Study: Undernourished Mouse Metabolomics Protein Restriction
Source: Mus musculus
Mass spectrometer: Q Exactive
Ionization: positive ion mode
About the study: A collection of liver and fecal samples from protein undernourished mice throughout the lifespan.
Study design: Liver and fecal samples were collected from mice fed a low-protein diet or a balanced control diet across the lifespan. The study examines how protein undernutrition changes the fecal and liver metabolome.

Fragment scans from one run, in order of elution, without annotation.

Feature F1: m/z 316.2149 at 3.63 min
62.061[58] 72.082[82] 81.071[128] 84.082[100] 86.098[539] 102.093[999] 115.041[46] 123.119[172] 199.183[144] 227.179[85] 316.216[422]

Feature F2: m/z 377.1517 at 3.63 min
57.035[75] 69.035[138] 71.014[30] 71.050[39] 81.035[31] 86.098[60] 99.045[38] 172.090[272] 198.069[71] 200.085[44] 216.081[148] 243.091[669] 359.138[32] 377.151[999]

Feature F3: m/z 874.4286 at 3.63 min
60.045[274] 70.066[999] 72.082[230] 84.046[531] 86.098[366] 102.057[932] 157.063[272] 189.090[213] 217.085[219] 230.117[530] 286.108[222] 317.151[189] 546.249[365] 645.318[454]

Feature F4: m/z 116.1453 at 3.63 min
70.066[103] 72.082[19] 74.098[466] 116.145[999]

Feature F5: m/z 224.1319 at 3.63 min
58.066[155] 60.082[86] 79.055[220] 91.055[181] 93.071[664] 95.051[51] 105.046[48] 119.051[100] 121.067[261] 155.977[52] 164.073[46] 165.057[410] 200.976[53] 224.131[999]

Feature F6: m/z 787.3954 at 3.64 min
60.045[203] 70.066[999] 84.046[202] 86.098[242] 102.056[379] 126.057[237] 154.052[202] 171.079[163] 189.090[534] 217.085[652] 230.117[744] 346.129[290] 459.215[407] 558.284[441]

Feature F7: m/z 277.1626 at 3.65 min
61.012[178] 70.066[800] 118.070[999] 277.162[288]

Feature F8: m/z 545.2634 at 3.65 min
60.082[125] 70.066[245] 72.082[121] 86.098[441] 127.035[176] 130.067[142] 145.078[247] 157.078[462] 159.094[245] 186.109[380] 203.084[709] 316.169[132] 501.272[999] 545.264[477]

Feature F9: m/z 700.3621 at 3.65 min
70.066[999] 72.082[117] 84.046[223] 86.098[513] 102.057[268] 133.063[69] 167.084[64] 213.090[174] 230.117[996] 231.101[203] 241.086[115] 259.096[268] 372.181[238] 471.251[145]

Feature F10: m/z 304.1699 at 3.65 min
55.055[110] 72.082[606] 86.098[72] 121.030[999] 132.083[207] 144.083[106] 146.062[157] 159.094[331] 170.063[81] 188.074[359] 197.084[589] 205.100[315] 287.143[212] 304.170[191]

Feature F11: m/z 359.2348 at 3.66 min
69.071[59] 70.066[197] 72.082[310] 83.062[75] 84.046[102] 86.098[999] 118.088[50] 120.083[426] 131.120[123] 183.115[103] 191.121[102] 228.138[132] 242.153[251] 359.234[62]

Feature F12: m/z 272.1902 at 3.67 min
58.066[999] 81.071[164] 84.082[76] 115.041[59] 123.119[200] 272.189[742]

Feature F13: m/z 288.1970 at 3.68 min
55.055[89] 72.082[999] 86.098[467] 129.104[839] 130.066[41] 132.104[184] 143.120[214] 157.100[360] 171.116[67] 189.125[50]

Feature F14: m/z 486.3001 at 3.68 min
70.066[999] 72.082[44] 86.098[383] 157.100[118] 157.136[95] 185.095[91] 185.131[87] 215.142[708] 284.165[70] 302.175[216] 468.289[47]

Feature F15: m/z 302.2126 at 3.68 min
55.055[55] 70.066[68] 72.082[968] 86.098[999] 118.088[65] 132.104[64] 143.120[495] 157.136[374] 171.115[303] 175.114[42] 185.131[277] 189.126[50]

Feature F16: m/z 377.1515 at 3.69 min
53.040[28] 57.035[89] 61.029[34] 69.035[143] 71.050[34] 75.045[26] 81.035[42] 99.046[58] 172.089[256] 198.069[67] 200.085[42] 216.080[140] 243.091[600] 377.151[999]

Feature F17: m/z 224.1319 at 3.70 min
58.066[160] 60.082[111] 79.055[254] 91.056[202] 93.071[677] 95.051[69] 105.046[50] 119.051[81] 121.067[277] 126.024[65] 155.977[62] 165.057[378] 200.976[63] 224.131[999]

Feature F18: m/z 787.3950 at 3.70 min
60.045[149] 70.066[999] 72.082[167] 84.046[209] 86.098[248] 102.056[284] 126.057[185] 154.052[189] 189.090[451] 217.085[487] 230.117[542] 346.129[172] 459.215[296] 558.284[285]

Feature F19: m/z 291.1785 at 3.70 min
61.012[174] 84.082[859] 132.086[999] 291.178[297]

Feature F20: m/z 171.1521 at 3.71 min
55.055[284] 67.055[46] 69.071[80] 72.045[999] 72.082[63] 79.056[43] 83.087[262] 89.072[948] 89.941[50] 107.952[83] 111.046[102] 130.968[102] 148.979[151] 171.152[980]

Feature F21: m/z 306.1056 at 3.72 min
79.055[86] 93.071[76] 107.087[77] 108.022[73] 109.030[127] 117.071[137] 121.030[223] 125.025[125] 135.082[395] 138.094[63] 163.078[999] 181.087[59] 181.101[60] 288.094[425]

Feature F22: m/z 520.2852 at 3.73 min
70.066[999] 83.062[59] 84.046[172] 86.098[173] 129.068[150] 169.136[45] 196.147[88] 197.131[76] 214.158[127] 242.153[60] 279.138[602]

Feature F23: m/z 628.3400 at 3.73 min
70.066[999] 72.082[135] 84.046[58] 86.098[160] 102.056[47] 127.088[178] 141.104[49] 155.084[202] 186.127[73] 187.074[57] 197.131[66] 243.137[65] 284.129[116] 415.224[639]

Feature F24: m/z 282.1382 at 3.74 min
69.071[54] 86.061[648] 87.045[135] 104.072[184] 137.062[999] 179.073[518] 282.138[77]

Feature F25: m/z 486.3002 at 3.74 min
60.046[49] 70.066[999] 72.082[57] 86.098[372] 157.099[80] 157.136[95] 185.095[67] 185.131[84] 215.142[619] 284.164[46] 302.176[153]

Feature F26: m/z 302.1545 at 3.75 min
70.066[325] 72.082[345] 86.098[293] 114.057[171] 116.072[140] 130.067[164] 132.083[371] 143.120[120] 144.083[123] 159.094[999] 170.063[220] 171.115[105] 285.127[538] 302.155[130]

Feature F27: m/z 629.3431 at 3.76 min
70.066[999] 71.070[84] 72.082[171] 84.046[121] 86.098[266] 102.056[73] 110.073[77] 127.089[143] 155.084[268] 186.126[79] 197.131[69] 284.127[137] 415.224[455] 416.227[313]

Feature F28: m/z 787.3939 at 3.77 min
60.045[165] 70.066[999] 72.082[156] 84.046[414] 86.098[277] 102.057[263] 126.057[171] 154.052[193] 189.090[441] 217.085[563] 230.117[495] 346.129[182] 459.214[262] 558.284[281]

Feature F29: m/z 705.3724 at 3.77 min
56.050[111] 70.066[131] 84.082[258] 86.098[158] 87.057[404] 98.061[96] 104.054[254] 129.104[125] 130.088[98] 146.066[241] 174.061[238] 198.090[192] 204.138[116] 705.370[999]

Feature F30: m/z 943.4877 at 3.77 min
70.066[999] 72.082[225] 86.098[194] 102.056[131] 127.089[261] 155.084[579] 186.126[77] 197.131[69] 256.133[90] 284.128[547] 369.218[91] 397.213[128] 496.283[71] 730.372[458]
